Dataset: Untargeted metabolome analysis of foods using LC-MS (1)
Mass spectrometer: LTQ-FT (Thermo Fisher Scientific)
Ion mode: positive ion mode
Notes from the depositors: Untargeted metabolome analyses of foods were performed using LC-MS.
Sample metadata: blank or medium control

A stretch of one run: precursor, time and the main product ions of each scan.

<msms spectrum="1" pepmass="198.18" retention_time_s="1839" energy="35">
<Mz>66.67 68.82 70.89 78.97 80.88 82.89 83.95 92.98 97.09 100.25 106.86 110.73 121.06 142.35 157.01 171.02 178.07 180.48</Mz>
<y>0.10 0.26 0.16 0.32 0.34 1.00 0.17 0.61 0.58 0.27 0.14 0.27 0.39 0.21 0.10 0.22 0.36 0.37</y>
</msms>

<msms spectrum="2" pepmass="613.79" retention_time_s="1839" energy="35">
<Mz>285.63 540.23 554.25 566.92</Mz>
<y>0.15 1.00 0.25 0.13</y>
</msms>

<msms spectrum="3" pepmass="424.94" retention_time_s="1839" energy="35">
<Mz>239.33 364.27 379.22 404.27 406.85</Mz>
<y>0.16 1.00 0.14 0.37 0.31</y>
</msms>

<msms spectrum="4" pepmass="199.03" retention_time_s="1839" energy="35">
<Mz>69.04 73.95 82.23 82.95 84.90 96.93 99.08 99.90 110.94 112.08 113.01 121.07 125.10 128.12 135.01 157.96 180.85</Mz>
<y>0.09 0.62 0.79 0.21 0.22 0.74 0.08 0.25 0.40 0.56 0.10 0.39 0.32 0.44 0.25 1.00 0.75</y>
</msms>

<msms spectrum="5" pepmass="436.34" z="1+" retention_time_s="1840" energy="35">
<Mz>132.94 137.28 267.22 391.11 406.91 419.15</Mz>
<y>0.03 0.09 0.04 1.00 0.06 0.02</y>
</msms>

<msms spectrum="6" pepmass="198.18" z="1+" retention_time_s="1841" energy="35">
<Mz>80.80 82.97 93.09 94.93 96.88 100.00 107.24 114.12 121.03 124.10 128.10 134.73 139.19 140.24 154.00 157.04 179.95 181.34</Mz>
<y>0.26 0.39 0.19 1.00 0.92 0.34 0.68 0.38 0.20 0.43 0.59 0.24 0.26 0.19 0.34 0.52 0.71 0.52</y>
</msms>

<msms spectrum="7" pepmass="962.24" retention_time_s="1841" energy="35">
<Mz>945.83</Mz>
<y>1.00</y>
</msms>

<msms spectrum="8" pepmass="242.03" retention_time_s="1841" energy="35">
<Mz>183.68 200.94 207.21 210.39 224.06</Mz>
<y>0.05 1.00 0.03 0.06 0.15</y>
</msms>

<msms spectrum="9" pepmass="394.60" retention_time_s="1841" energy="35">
<Mz>277.81 348.43 350.00</Mz>
<y>1.00 0.78 0.74</y>
</msms>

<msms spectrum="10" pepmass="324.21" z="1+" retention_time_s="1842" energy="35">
<Mz>268.13</Mz>
<y>1.00</y>
</msms>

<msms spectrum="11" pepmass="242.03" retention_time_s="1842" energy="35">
<Mz>183.70 201.07 224.24</Mz>
<y>0.90 1.00 0.41</y>
</msms>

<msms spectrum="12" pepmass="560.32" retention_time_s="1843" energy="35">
<Mz>182.53 251.44 454.89 484.83 497.14 549.75</Mz>
<y>0.93 0.76 0.60 1.00 0.49 0.68</y>
</msms>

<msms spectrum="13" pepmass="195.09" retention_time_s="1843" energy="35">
<Mz>88.92 132.92 138.06 150.93 153.90 177.02</Mz>
<y>0.05 0.15 1.00 0.04 0.17 0.22</y>
</msms>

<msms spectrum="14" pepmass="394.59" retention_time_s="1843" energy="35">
<Mz>150.12 220.18 253.88 281.73 331.08 345.36 349.14 377.29</Mz>
<y>0.80 0.58 0.26 0.43 0.25 0.23 1.00 0.80</y>
</msms>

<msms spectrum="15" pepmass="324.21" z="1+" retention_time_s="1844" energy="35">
<Mz>212.11 268.13</Mz>
<y>0.03 1.00</y>
</msms>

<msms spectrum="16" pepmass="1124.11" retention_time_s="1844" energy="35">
<Mz>625.73 880.77</Mz>
<y>0.28 1.00</y>
</msms>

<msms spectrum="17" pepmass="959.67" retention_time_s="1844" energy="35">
<Mz>797.46</Mz>
<y>1.00</y>
</msms>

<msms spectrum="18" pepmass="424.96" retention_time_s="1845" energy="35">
<Mz>227.72 281.22 297.32 317.09 331.12</Mz>
<y>1.00 0.44 0.32 0.26 0.38</y>
</msms>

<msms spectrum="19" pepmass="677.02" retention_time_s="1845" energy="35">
<Mz>455.05 629.96 657.87</Mz>
<y>1.00 0.33 0.91</y>
</msms>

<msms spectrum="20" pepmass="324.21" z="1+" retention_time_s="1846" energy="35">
<Mz>212.11 268.17</Mz>
<y>0.03 1.00</y>
</msms>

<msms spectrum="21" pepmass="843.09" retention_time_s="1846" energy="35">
<Mz>782.56</Mz>
<y>1.00</y>
</msms>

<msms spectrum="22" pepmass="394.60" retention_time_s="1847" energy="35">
<Mz>156.74 170.08 349.31 352.21</Mz>
<y>0.54 0.68 1.00 0.67</y>
</msms>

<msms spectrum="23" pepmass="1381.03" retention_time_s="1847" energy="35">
<Mz>1131.01 1194.04</Mz>
<y>0.67 1.00</y>
</msms>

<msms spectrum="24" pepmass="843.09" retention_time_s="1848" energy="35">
<Mz>578.17 640.55</Mz>
<y>1.00 0.45</y>
</msms>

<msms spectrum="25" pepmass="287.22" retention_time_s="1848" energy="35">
<Mz>91.69 174.93 225.17 245.48 246.26 255.36 265.06 268.86</Mz>
<y>0.63 0.46 0.27 0.16 0.18 0.14 1.00 0.51</y>
</msms>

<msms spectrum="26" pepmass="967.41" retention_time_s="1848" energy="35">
<Mz>428.19 624.23 716.63 912.50</Mz>
<y>1.00 0.88 0.98 0.54</y>
</msms>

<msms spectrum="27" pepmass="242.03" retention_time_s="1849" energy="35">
<Mz>200.90 224.37</Mz>
<y>1.00 0.07</y>
</msms>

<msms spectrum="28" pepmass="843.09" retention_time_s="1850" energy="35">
<Mz>596.74 629.90</Mz>
<y>0.83 1.00</y>
</msms>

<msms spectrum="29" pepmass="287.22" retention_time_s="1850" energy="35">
<Mz>106.84 184.60 225.38 227.13 245.74 248.69</Mz>
<y>0.16 0.77 0.22 0.41 1.00 0.28</y>
</msms>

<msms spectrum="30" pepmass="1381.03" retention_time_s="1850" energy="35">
<Mz>1054.44 1111.72</Mz>
<y>0.42 1.00</y>
</msms>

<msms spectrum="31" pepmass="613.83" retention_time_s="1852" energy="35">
<Mz>204.68 372.54 412.19 540.72 550.57 593.73</Mz>
<y>0.87 0.26 0.64 0.46 1.00 0.32</y>
</msms>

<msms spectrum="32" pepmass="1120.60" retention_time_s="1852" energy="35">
<Mz>857.61</Mz>
<y>1.00</y>
</msms>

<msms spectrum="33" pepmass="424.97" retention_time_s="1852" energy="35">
<Mz>347.69</Mz>
<y>1.00</y>
</msms>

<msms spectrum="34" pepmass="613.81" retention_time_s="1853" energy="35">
<Mz>267.75</Mz>
<y>1.00</y>
</msms>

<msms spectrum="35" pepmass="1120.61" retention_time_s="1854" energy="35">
<Mz>1052.77</Mz>
<y>1.00</y>
</msms>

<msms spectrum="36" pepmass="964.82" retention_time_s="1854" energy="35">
<Mz>964.89</Mz>
<y>1.00</y>
</msms>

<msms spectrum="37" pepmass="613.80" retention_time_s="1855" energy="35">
<Mz>419.90 561.94</Mz>
<y>1.00 0.52</y>
</msms>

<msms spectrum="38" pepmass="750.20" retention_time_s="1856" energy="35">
<Mz>578.55</Mz>
<y>1.00</y>
</msms>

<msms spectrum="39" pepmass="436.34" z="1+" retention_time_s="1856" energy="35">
<Mz>360.39 390.91 392.13 393.99 395.77 419.72</Mz>
<y>0.03 0.08 1.00 0.17 0.04 0.04</y>
</msms>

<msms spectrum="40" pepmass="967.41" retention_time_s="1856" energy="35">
<Mz>956.40</Mz>
<y>1.00</y>
</msms>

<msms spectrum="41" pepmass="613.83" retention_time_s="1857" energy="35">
<Mz>156.76 508.01 594.81</Mz>
<y>0.21 1.00 0.84</y>
</msms>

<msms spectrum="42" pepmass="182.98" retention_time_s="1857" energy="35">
<Mz>138.98 140.74 141.85</Mz>
<y>0.03 0.02 1.00</y>
</msms>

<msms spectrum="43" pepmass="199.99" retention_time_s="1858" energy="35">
<Mz>70.68 82.24 97.93 101.03 107.09 112.07 114.22 125.92 158.89 172.08 181.34 182.04</Mz>
<y>0.08 0.02 0.03 0.02 0.04 0.08 0.06 0.04 1.00 0.06 0.15 0.07</y>
</msms>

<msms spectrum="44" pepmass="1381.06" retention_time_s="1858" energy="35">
<Mz>786.88 1097.82</Mz>
<y>0.80 1.00</y>
</msms>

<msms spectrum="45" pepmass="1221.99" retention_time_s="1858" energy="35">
<Mz>666.03 779.31 877.86 890.17 978.27 979.02 990.18 1069.98 1090.07 1091.31 1109.00 1221.92</Mz>
<y>0.11 0.22 0.09 0.38 0.31 0.13 1.00 0.13 0.44 0.19 0.22 0.22</y>
</msms>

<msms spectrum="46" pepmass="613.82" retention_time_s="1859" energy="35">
<Mz>455.11 602.37</Mz>
<y>0.66 1.00</y>
</msms>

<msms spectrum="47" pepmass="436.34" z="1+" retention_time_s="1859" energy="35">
<Mz>140.40 297.43 324.58 392.23</Mz>
<y>0.36 0.28 1.00 0.39</y>
</msms>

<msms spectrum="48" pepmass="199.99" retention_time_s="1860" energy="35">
<Mz>95.15 97.04 118.15 130.23 138.64 158.92 171.97 181.91</Mz>
<y>0.08 0.05 0.04 0.10 0.11 1.00 0.12 0.03</y>
</msms>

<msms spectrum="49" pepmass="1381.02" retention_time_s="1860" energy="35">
<Mz>691.15 928.54</Mz>
<y>0.40 1.00</y>
</msms>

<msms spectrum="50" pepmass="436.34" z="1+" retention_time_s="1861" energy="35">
<Mz>391.02 391.77 394.76 418.17</Mz>
<y>1.00 0.02 0.04 0.04</y>
</msms>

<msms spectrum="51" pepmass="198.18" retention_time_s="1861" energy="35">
<Mz>69.09 79.00 82.99 88.15 93.02 95.09 96.84 100.18 110.02 111.03 113.84 121.04 125.07 128.15 134.99 156.90 170.14 180.05</Mz>
<y>0.16 0.34 0.17 0.13 0.34 0.15 0.26 0.12 0.15 0.58 0.09 1.00 0.14 0.13 0.12 0.82 0.19 0.24</y>
</msms>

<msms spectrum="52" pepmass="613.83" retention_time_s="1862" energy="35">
<Mz>397.11 456.32</Mz>
<y>1.00 0.97</y>
</msms>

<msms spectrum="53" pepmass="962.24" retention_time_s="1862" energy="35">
<Mz>851.23</Mz>
<y>1.00</y>
</msms>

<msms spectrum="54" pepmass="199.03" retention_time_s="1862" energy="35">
<Mz>72.15 84.11 93.10 93.99 95.17 97.16 109.18 110.93 113.06 113.90 135.01 136.11 139.12 142.09 155.24 157.99 163.24 182.31</Mz>
<y>0.17 0.11 0.10 0.20 0.08 0.04 0.08 0.23 0.08 0.22 0.06 0.22 0.11 0.16 0.05 1.00 0.08 0.12</y>
</msms>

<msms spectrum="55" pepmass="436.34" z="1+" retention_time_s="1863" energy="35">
<Mz>111.70 390.77 391.39 393.63</Mz>
<y>0.03 0.52 1.00 0.12</y>
</msms>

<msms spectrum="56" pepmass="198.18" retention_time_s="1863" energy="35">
<Mz>68.93 70.94 82.99 85.45 92.69 94.98 96.91 107.00 110.82 113.45 114.08 123.08 124.89 134.94 155.62 156.91 177.33 180.02</Mz>
<y>0.13 0.12 1.00 0.26 0.11 0.56 0.38 0.21 0.22 0.19 0.14 0.32 0.38 0.12 0.20 0.16 0.12 0.20</y>
</msms>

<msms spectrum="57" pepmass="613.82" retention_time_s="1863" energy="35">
<Mz>288.17 555.97 585.98</Mz>
<y>0.84 0.59 1.00</y>
</msms>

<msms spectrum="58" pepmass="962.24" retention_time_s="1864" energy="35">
<Mz>416.26</Mz>
<y>1.00</y>
</msms>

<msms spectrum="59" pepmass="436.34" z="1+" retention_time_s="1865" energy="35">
<Mz>148.92 260.19 273.03 390.98 391.63</Mz>
<y>0.23 0.06 0.10 1.00 0.13</y>
</msms>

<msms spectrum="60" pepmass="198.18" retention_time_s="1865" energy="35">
<Mz>66.92 70.12 78.84 80.84 83.00 93.21 94.64 96.83 98.23 105.05 107.06 110.89 112.82 120.94 139.14 142.10 156.17 180.18</Mz>
<y>0.17 0.41 0.15 0.55 0.71 0.17 0.16 0.85 0.20 0.16 0.54 0.34 0.35 1.00 0.15 0.24 0.45 0.21</y>
</msms>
